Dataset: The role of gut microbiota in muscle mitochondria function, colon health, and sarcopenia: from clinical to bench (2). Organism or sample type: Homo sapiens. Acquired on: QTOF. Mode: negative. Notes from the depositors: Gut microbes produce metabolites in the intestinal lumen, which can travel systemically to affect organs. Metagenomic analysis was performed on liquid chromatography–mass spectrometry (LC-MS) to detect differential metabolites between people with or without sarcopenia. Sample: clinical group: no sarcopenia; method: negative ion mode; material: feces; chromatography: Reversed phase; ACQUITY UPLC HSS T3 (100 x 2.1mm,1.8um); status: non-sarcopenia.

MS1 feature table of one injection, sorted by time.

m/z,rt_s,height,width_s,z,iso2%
225.926,536,9.5e2,31,-,-
500.913,537,3.7e2,20,-,-
255.196,538,5.1e2,65,-,-
159.939,541,4.1e2,41,-,-
383.278,542,5.3e2,7,-,-
612.893,542,2.4e2,3,-,-
200.173,543,3.0e2,4,-,-
233.154,543,2.5e2,2,-,-
82.954,543,4.1e2,17,-,-
466.293,544,6.4e2,7,-,-
269.212,545,8.6e2,3,-,-
429.296,546,3.9e2,5,-,-
138.019,547,3.2e2,4,-,-
612.893,548,3.8e2,6,-,-
195.932,549,3.3e2,6,-,-
549.287,549,1.4e3,6,1,-
211.170,550,3.2e2,5,-,-
297.243,550,8.1e2,13,-,-
249.963,552,2.9e2,6,-,-
243.791,553,2.7e2,6,-,-
365.268,553,9.6e2,5,-,-
466.293,555,6.3e2,4,-,-
435.310,556,8.0e2,5,1,-
457.292,556,7.8e2,5,-,-
773.566,556,7.4e2,3,-,-
433.247,556,6.5e2,4,-,-
313.237,556,6.1e2,3,-,-
557.199,556,3.8e2,3,-,-
138.890,556,3.8e2,2,-,-
465.302,556,3.1e2,2,-,-
460.266,556,1.3e3,4,1,-
560.191,556,5.7e2,2,-,-
212.911,557,3.9e2,13,-,-
218.876,557,2.9e2,9,-,-
471.276,557,5.4e2,5,-,-
515.206,557,4.1e2,3,-,-
160.936,557,3.4e2,10,-,-
285.243,560,4.4e2,2,-,-
201.025,560,3.7e2,13,-,-
119.947,560,4.3e2,25,-,-
